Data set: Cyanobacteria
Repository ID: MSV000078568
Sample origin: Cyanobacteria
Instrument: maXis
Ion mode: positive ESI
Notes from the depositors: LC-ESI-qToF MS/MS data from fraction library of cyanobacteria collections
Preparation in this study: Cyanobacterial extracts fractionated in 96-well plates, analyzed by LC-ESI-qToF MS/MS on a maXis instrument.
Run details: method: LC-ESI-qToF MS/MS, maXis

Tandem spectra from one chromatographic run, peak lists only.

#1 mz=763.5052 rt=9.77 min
strong (>30%): 763.4990
medium (5-30%): 158.9633 226.9492 251.2056 291.1944 495.2892 509.2722 561.4093 594.4546 692.3510
weak (<5%): 215.1795 225.0833 251.2435 431.1811 486.8812 496.2954 507.2570 695.3918

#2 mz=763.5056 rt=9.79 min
strong (>30%): 509.2662 763.4985
medium (5-30%): 149.0995 226.9539 243.0985 249.8414 278.1006 347.2350 359.2877 365.0222 488.8774 495.2969 510.2740 511.2926 512.2780 628.7840 668.0170 761.5023

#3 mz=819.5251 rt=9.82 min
strong (>30%): 591.4934 751.5319 752.5333 817.5087
medium (5-30%): 158.9611 226.9528 475.3169 476.1895 545.8522 592.4906 593.4941 653.3012 748.5076 753.5328 773.5173 782.9565 816.4822 816.5328

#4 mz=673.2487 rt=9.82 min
strong (>30%): 673.2402
medium (5-30%): 128.0355 486.1764 500.1974 502.1940 519.2450 526.1809 537.2062 538.2054 549.2894 550.2955 555.2264 557.2153 572.2170 574.2170 581.1937 599.2060 599.2599

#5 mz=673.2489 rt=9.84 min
strong (>30%): 673.2422
medium (5-30%): 485.1746 519.2360 526.1703 528.2233 555.2106 572.2189 599.2078
weak (<5%): 173.1626 458.1972 500.1913 527.1818 545.2096 556.2304 557.1962 560.2213 581.1902 629.2310

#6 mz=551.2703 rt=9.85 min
strong (>30%): 551.2634
medium (5-30%): 239.2379 377.9959 463.1988 478.2284 484.5254 491.2517 492.2546 493.2575 494.2693 497.2384 504.7181 519.2434 536.2364 548.3426 548.4637 549.4830 549.6437

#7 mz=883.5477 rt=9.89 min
strong (>30%): 883.5393
medium (5-30%): 629.3176 657.3476 751.5339
weak (<5%): 141.0525 166.9649 312.2661 341.2379 473.1044 552.2741 630.3071 658.3474 721.4886 722.4866 732.8163 752.5457 753.4280 787.6303

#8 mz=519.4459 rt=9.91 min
strong (>30%): 135.1146 174.1042 185.1952 195.1022 196.1294 238.0714 270.3185 302.8894 321.2302 450.2329 454.8607 459.3715 464.9896 504.3607 504.5216 516.3568 517.3692 517.8323

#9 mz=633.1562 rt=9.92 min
strong (>30%): 559.2690 633.1479
medium (5-30%): 158.9591 226.9513 229.1353 330.8939 421.2410 500.2430 503.2434 519.1870 587.3756 588.2780 598.3960 619.2950 619.3960 622.2674 631.4636 631.5602

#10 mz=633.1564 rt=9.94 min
strong (>30%): 633.1479
medium (5-30%): 226.9498 251.1768 362.9272 430.9128 498.8987 619.2921 631.4084
weak (<5%): 90.9734 283.0544 337.3038 374.2397 425.1633 569.3780 630.2812 630.4536 631.2760 631.4614

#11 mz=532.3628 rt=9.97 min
strong (>30%): 532.3569
medium (5-30%): 226.9509 245.1882 400.8126 404.8152 453.2361 485.8317 497.3182 529.8813 530.4615
weak (<5%): 209.0098 228.9606 280.0056 335.1763 418.9810 495.7747 509.5497 529.3751

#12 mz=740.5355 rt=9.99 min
strong (>30%): 564.4962 740.5280
medium (5-30%): 565.4957
weak (<5%): 226.9522 320.2545 329.2345 338.2638 407.2861 496.2849 498.9044 542.3933 560.4993 564.5917 566.5094 590.5834 653.4313 737.4829 738.0466

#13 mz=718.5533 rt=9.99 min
strong (>30%): 256.2615 506.4933 524.5013 525.5033 542.5149 543.5173 718.5450
medium (5-30%): 137.1326 238.2526 251.2330 257.2657 268.2654 274.2762 280.2610 286.2739 544.5182 686.4352 700.5416

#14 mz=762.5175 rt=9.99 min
strong (>30%): 762.5065
medium (5-30%): 117.8594 131.0051 141.1424 160.9781 221.9144 226.9466 283.8188 320.8558 458.6508 474.3239 488.7714 495.2986 510.3277 512.4070 522.6008 569.4833 746.4915

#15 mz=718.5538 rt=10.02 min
strong (>30%): 524.5021 542.5129 543.5165 718.5467
medium (5-30%): 238.2532 256.2628 257.2654 506.4945 525.5038 544.5175 700.5352 701.5367
weak (<5%): 226.9510 268.2606 298.2752 507.4983 545.5152 703.5360

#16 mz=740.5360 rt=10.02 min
strong (>30%): 564.4940 740.5260
medium (5-30%): 320.2593 338.2638 565.4982
weak (<5%): 122.0357 150.0902 226.9553 309.1704 329.2403 395.2416 512.7628 515.3051 564.5867 566.4958 606.5068 629.6324 693.7809

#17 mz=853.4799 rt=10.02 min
strong (>30%): 583.2543 851.4609 853.4711
medium (5-30%): 226.9534 270.9873 308.8800 311.2281 315.1943 326.1573 465.2198 527.2814 539.2455 595.2172 597.2238 598.2269 713.1915 733.4896 851.5729

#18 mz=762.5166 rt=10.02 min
strong (>30%): 762.5097
medium (5-30%): 190.0971 226.9493 323.2630 346.7936 352.8989 430.9022 458.2074 475.2949 488.8811 507.1356 509.2459 509.3083 522.6064 536.2783 574.2760 621.2254 744.4963

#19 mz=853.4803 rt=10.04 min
strong (>30%): 851.4532 853.4704
medium (5-30%): 226.9488 272.9897 329.0212 473.3186 527.2904 583.2497 584.2622 585.2407 595.2184 596.2089 597.2253 601.1751 609.0135 815.5009 816.4822 851.5784

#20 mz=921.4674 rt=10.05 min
strong (>30%): 226.9464 851.4496 853.4743 854.4734 921.4537
medium (5-30%): 320.8665 404.9117 551.4747 558.8027 583.2338 646.8341 796.0484 804.7200 851.5910 855.4672 874.3171 875.7550 919.4388

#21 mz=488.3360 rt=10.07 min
strong (>30%): 488.3334
weak (<5%): 113.0606 188.0995 203.0381 228.9551 317.2088 321.6732 351.2059 398.8872 420.8888 443.4137 444.3446 445.2219 451.3069 477.3351 481.2602 485.3749 486.3444

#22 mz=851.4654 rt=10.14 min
strong (>30%): 851.4550
medium (5-30%): 329.0218 583.2534 584.2454 587.4683 588.4669 595.2126 597.2347 598.2375 604.4611 762.5087 813.4838 814.4872 815.4825 830.4727 836.4421 847.4894 848.4917

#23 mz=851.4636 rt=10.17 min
strong (>30%): 583.2510 851.4566
medium (5-30%): 270.9847 430.9002 444.8647 495.2703 573.2066 584.2555 587.4626 589.4669 595.2159 597.2325 598.2370 765.4789 814.4817 815.4866 816.4728 848.4750

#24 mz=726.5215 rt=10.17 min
strong (>30%): 550.4819 551.4816 726.5128
medium (5-30%): 195.0004 250.0052 252.8709 320.2537 491.2345 524.8219 525.8255 525.8574 536.5181 554.4515 592.8178 681.5060 685.4276 686.4279 690.6345

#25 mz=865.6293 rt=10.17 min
strong (>30%): 583.2587 795.3950 865.6202
medium (5-30%): 174.9904 226.9515 242.9948 243.9403 325.1355 387.0247 457.1159 655.2708 711.3433 725.3582 753.3676 796.3945 851.4476 862.5357 863.4188

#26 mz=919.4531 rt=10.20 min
strong (>30%): 851.4473 852.4559 853.4706 919.4449
medium (5-30%): 158.9632 226.9508 294.9336 329.2776 339.2956 397.2305 466.5284 583.2616 585.0626 713.4678 782.7920 854.4759 875.2465 917.4412

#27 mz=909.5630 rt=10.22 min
strong (>30%): 909.5507
medium (5-30%): 226.9500 498.8965 583.2601 633.3520 634.8881 702.8730 839.4897 840.4913 841.5061 906.4785 907.4748
weak (<5%): 358.6693 632.3346 708.7922 747.5122 847.5010 885.4280

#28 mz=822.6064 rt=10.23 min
strong (>30%): 495.5598 822.6002
medium (5-30%): 46.0678 197.0085 302.2108 466.5231 472.9203 494.5554 523.6095 549.2380 581.4733 591.5103 592.4933 610.7112 725.3735 751.4092 818.5150 818.7033

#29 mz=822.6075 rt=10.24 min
strong (>30%): 819.5129 822.6042
medium (5-30%): 148.0613 157.1352 189.0560 226.9433 294.9316 313.2719 327.2334 331.3327 353.2597 414.7675 430.9091 592.5010 674.4271 678.7085 818.5058 819.5858

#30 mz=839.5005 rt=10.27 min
strong (>30%): 583.2487 839.4915
medium (5-30%): 158.9625 226.9475 231.0044 232.9840 252.8646 270.9817 329.0271 341.9776 362.9291 467.5292 498.8944 523.7419 566.8865 584.2538 702.8486 837.4653

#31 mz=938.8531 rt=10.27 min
strong (>30%): 466.5330 467.5365
medium (5-30%): 109.0669 123.1222 178.1057 345.0336 409.1603 468.5409 534.2017 566.8981 582.2457 664.4645 711.3915 796.4082 797.3802 846.7832 891.4367 914.1508

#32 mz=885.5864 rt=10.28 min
strong (>30%): 413.2625 494.5648 495.2991 495.5682 496.2994
medium (5-30%): 123.1134 198.9718 205.0395 294.9327 414.2745 496.3961 496.5646 497.3089 523.3503 629.2986 689.4478 726.0222 885.5821

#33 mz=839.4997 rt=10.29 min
strong (>30%): 583.2526 839.4905
medium (5-30%): 226.9494 270.9855 301.2069 329.0271 362.9279 365.0865 413.2697 430.9160 451.3742 566.8716 584.2538 702.8612 770.8434 837.4846
weak (<5%): 635.8835 702.9608

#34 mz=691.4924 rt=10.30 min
strong (>30%): 691.4822
medium (5-30%): 140.1508 158.9590 226.9506 252.8768 398.2902 413.2643 417.2757 418.8668 435.2801 436.2816 566.8923 586.4460 588.4468 592.2673 604.4437 673.4777 674.4792

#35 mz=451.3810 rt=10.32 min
strong (>30%): 111.1134 156.9855 165.0235 170.0340 212.2088 253.1113 392.7647 413.2600 435.3819 435.7973

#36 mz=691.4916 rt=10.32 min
strong (>30%): 435.2829 691.4855
medium (5-30%): 118.9683 165.0874 208.2438 330.2247 348.2479 417.2729 436.2848 466.5286 520.2265 528.4440 586.4340 587.4452 605.4589 671.6125 673.4713 674.4728

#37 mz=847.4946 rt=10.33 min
strong (>30%): 226.9502 583.2540 587.4618 595.2130 596.2303 777.5706 813.4759
medium (5-30%): 270.9850 309.2435 313.1730 415.2840 494.5504 498.3044 584.2528 589.4636 726.1236 778.5460 845.5862

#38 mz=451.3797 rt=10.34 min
strong (>30%): 451.3742
weak (<5%): 136.9812 156.1015 187.1261 226.9480 243.9435 247.7351 301.0012 314.0897 314.1673 318.9870 336.8477 355.0600 382.8293 413.2708 414.2650 431.8179 443.3757

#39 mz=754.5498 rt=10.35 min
strong (>30%): 578.5063 751.5349 752.5383 754.5436
medium (5-30%): 195.0051 222.0539 226.9496 251.1962 311.2579 487.1933 579.5209 621.5466 632.7434 695.3711 709.3781 710.3805 711.3647 751.4036

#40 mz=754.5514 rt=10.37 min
strong (>30%): 578.5109 754.5406
medium (5-30%): 158.9625 195.0020 198.9720 487.3858 495.2965 496.2909 497.2952 579.5152 583.4225 709.3802 710.3816 711.3796 712.3779 751.5433 751.6052 752.5257

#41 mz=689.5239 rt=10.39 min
strong (>30%): 689.5171
medium (5-30%): 435.2816 520.3174 610.5616 686.4388 687.6456
weak (<5%): 252.8834 290.2797 308.2578 347.7879 493.5486 521.2667 564.2849 582.7401 586.4773 685.4708 686.5774 687.4582

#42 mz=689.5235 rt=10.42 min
strong (>30%): 226.9478 258.1136 277.1754 284.8156 332.1300 348.2539 414.3904 430.9331 435.2829 522.5899 565.3209 586.4360 602.4377 644.4370 660.4101 686.4433 687.4321 687.6096

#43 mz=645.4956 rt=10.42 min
strong (>30%): 645.4896
medium (5-30%): 158.9593 251.1204
weak (<5%): 155.0340 184.8893 236.8673 306.8896 333.2700 354.2465 362.9225 425.3241 446.8903 462.5423 485.2445 503.2618 592.4763 609.7898 612.4418

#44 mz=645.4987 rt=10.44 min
strong (>30%): 645.4908
weak (<5%): 165.1257 294.9404 310.1651 333.2261 367.2810 392.2559 442.8640 460.3914 614.3885 628.4693 633.3687 641.7311 642.4309 642.9216 643.1790 643.6687

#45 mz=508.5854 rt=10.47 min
strong (>30%): 173.1231 225.8840 231.0342 256.3066 306.8939 371.1659 374.1744 374.9564 376.8588 506.3814 506.5657

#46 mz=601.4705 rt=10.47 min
strong (>30%): 601.4620
medium (5-30%): 158.9599 277.0988 284.8118 323.2199 412.8315 432.8145 530.3848 553.8369 598.4122 598.4932 598.6199 599.3633
weak (<5%): 598.5758 599.4244

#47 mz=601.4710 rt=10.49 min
strong (>30%): 601.4631
medium (5-30%): 226.9493
weak (<5%): 133.0885 162.1087 198.9771 282.1979 318.1765 362.9182 363.9312 430.9131 431.9229 437.1399 465.2338 512.4695 556.8904 598.3802 599.3578 599.8622

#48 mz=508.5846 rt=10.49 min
strong (>30%): 508.5805
medium (5-30%): 97.1006 131.1325 158.9641 200.8569 226.9454 230.0460 270.3140 289.2697 290.2149 317.7967 443.3435 474.2928 489.4164 492.5514 505.2277 505.3619 506.5598

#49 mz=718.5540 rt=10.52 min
strong (>30%): 238.2511 256.2624 524.5027 525.5057 542.5125 543.5165 718.5480
medium (5-30%): 212.2353 239.2529 257.2661 286.2738 446.8903 506.4937 507.4870 526.5037 543.5933 544.5181 700.5312

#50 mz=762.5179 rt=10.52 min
strong (>30%): 762.5102
medium (5-30%): 146.1100 218.9184 226.9487 294.9547 346.3089 356.2667 480.5433 496.2856 509.2726 520.3953 557.8927 586.5488 624.8235 700.5126 706.7494 744.5112 745.4839

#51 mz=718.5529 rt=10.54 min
strong (>30%): 256.2619 524.5038 542.5149 543.5186 718.5435
medium (5-30%): 175.1331 226.9484 238.2473 257.2632 286.2727 458.7545 506.4948 507.5000 525.5113 544.5189 686.9588 700.5289 716.5700

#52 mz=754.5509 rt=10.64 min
strong (>30%): 754.5440
medium (5-30%): 578.5117 579.5130 711.3791 751.5330
weak (<5%): 72.9664 158.9634 226.9502 409.2529 497.3028 527.1974 559.4681 580.5176 709.3784 710.3849 712.3832 713.3923 752.5370

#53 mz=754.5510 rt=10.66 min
strong (>30%): 754.5441
medium (5-30%): 578.5095 579.5117
weak (<5%): 226.9528 420.8106 460.8098 495.2962 580.5170 620.5084 709.3773 710.3837 711.3811 712.3767 743.3110 751.4260 751.5298 752.5305 752.9437

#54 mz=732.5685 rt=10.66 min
strong (>30%): 238.2533 256.2612 538.5177 556.5285 732.5675
medium (5-30%): 137.1324 158.9641 226.9500 300.2881 430.9077 494.5566 495.5620 521.5099 539.5201 556.5916 557.5335 714.5558 715.5594

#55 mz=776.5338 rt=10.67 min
strong (>30%): 776.5267
medium (5-30%): 148.9925 160.9755 226.9461 230.9557 239.0162 372.2861 437.4230 438.2310 466.5442 498.1973 508.3414 522.5885 562.4793 620.5012 714.5154 773.7049 774.8735

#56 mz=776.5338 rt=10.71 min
strong (>30%): 776.5233
medium (5-30%): 118.9745 226.9462 410.3033 494.2653 545.8696 608.9138 758.5151
weak (<5%): 128.1073 344.2551 372.1593 422.8801 508.3636 522.5880 523.3492 634.9514 694.4300 760.5135

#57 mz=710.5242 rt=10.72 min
strong (>30%): 534.4827 535.4899 710.5181
medium (5-30%): 149.0943 226.9497 260.0898 360.2383 362.9266 442.8633 454.3336 494.4897 495.2520 495.3000 643.8192 684.7399 707.1741 707.4594 708.1515

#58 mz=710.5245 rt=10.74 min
strong (>30%): 710.5162
medium (5-30%): 534.4847 707.1677 708.1708
weak (<5%): 109.0980 158.9567 226.9487 242.9196 270.2080 285.2355 336.9279 460.2037 535.4835 536.4896 552.3328 576.4963 663.4468 708.4784

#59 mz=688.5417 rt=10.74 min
strong (>30%): 256.2606 494.4896 512.5029 513.5033
medium (5-30%): 230.9286 238.2511 274.2709 275.2766 340.3136 435.2868 476.4825 495.4920 496.5033 514.5089 604.4490 685.4401 686.4454 688.5341

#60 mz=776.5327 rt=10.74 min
strong (>30%): 776.5236
medium (5-30%): 144.9870 149.0995 226.9507 294.3256 382.9069 390.2286 432.2603 522.5944 541.1122 661.5305 705.1406 758.5182 759.5428
weak (<5%): 202.9896 214.0918 360.1748 774.4697

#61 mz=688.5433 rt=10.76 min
strong (>30%): 494.4886 512.5036 513.5043 686.4418
medium (5-30%): 226.9546 238.2534 256.2617 416.8697 495.4988 514.5035 670.5215 671.5067 685.4301 688.5333
weak (<5%): 255.2628 362.9265 515.5131 670.5655

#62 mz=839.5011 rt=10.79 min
strong (>30%): 839.4910
medium (5-30%): 226.9518 270.9849 430.9130 566.8882 583.2518 584.2573 634.8826 702.8637 776.5255 777.5258
weak (<5%): 158.9602 362.9268 364.9308 567.8996 771.8607 837.4901 837.5405

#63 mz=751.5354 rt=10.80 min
strong (>30%): 578.5088 579.5174 751.5247
medium (5-30%): 262.2502 371.1892 404.1589 441.2946 472.2970 497.3074 560.4969 620.5269 709.3829 710.3807 710.5577 711.3810 712.3815 747.8566 749.6220

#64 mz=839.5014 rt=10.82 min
strong (>30%): 583.2519 839.4951
medium (5-30%): 226.9491 362.9261 566.8909 584.2519 702.8667 776.5263
weak (<5%): 288.9829 329.0281 430.9092 455.2990 480.5522 498.9088 585.2546 586.2650 634.8777 705.9139

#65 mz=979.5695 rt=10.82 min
strong (>30%): 911.5720 912.5717
medium (5-30%): 226.9491 423.1684 430.9079 433.3626 441.2920 676.4659 750.4659 776.5184 810.4000 839.4944 840.4854 913.5719 914.5923 975.4590 976.4640 976.6383

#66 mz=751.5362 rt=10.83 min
strong (>30%): 578.5131 579.5208 709.3837 710.3848 711.3769 751.5364
medium (5-30%): 118.9685 226.9539 237.2140 358.3760 399.9654 466.5455 494.5734 495.2892 496.2886 497.3151 687.4694 749.5110

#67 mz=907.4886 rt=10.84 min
strong (>30%): 226.9513 657.3478 839.4990 840.5043 907.4766
medium (5-30%): 158.9612 362.9254 494.5614 495.2948 547.4771 566.8962 583.2565 634.8694 658.3596 702.8564 776.5167 841.5096 904.5596

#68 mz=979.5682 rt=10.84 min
strong (>30%): 911.5717 912.5776
medium (5-30%): 158.9641 226.9521 362.9173 404.2566 658.3497 697.3429 776.5306 839.5034 840.4968 841.4977 861.7070 913.5804 914.5897 976.5531 977.4444 979.5665

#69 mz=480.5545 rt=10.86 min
strong (>30%): 480.5510
weak (<5%): 162.9390 270.3107 308.2342 344.8996 356.1191 374.2489 378.3376 402.1898 433.3297 439.1287 440.1417 441.1999 441.2969 442.2977 456.3701 477.3524 478.5318

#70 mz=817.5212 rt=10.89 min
strong (>30%): 198.9697 226.9519 591.4952 592.4975 751.5414 752.5311 770.8408
medium (5-30%): 158.9621 216.9290 319.0971 342.7288 355.2686 579.2881 589.4758 594.5469 649.4742 675.5179 814.5894

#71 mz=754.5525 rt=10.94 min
strong (>30%): 226.9521 495.2959 579.5107 709.3848 710.3889 711.3715 712.3839 751.5320 752.5400 752.6897
medium (5-30%): 294.9402 333.1495 347.2791 448.9241 617.7720 618.9450 750.6325 752.4713

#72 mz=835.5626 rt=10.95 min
strong (>30%): 226.9485 583.2496 835.5559
medium (5-30%): 158.9629 208.9449 268.3004 270.9812 301.2355 362.9245 430.9171 498.9119 537.2896 566.8884 584.2563 634.8715 702.8691 817.5402 818.5594

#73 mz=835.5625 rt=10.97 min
strong (>30%): 226.9475 583.2504 817.5408
medium (5-30%): 158.9625 160.0021 294.9295 362.9262 430.9187 508.5706 510.3001 513.3020 566.8925 583.3353 584.2548 585.2513 634.8712 702.8666 818.5438

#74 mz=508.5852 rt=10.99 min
strong (>30%): 508.5806
medium (5-30%): 441.2963 506.5640
weak (<5%): 162.9412 218.0768 226.9483 324.8936 326.3410 352.8132 414.7855 427.0293 432.4302 439.1487 443.2972 467.8483 471.0976 492.7973 506.4344
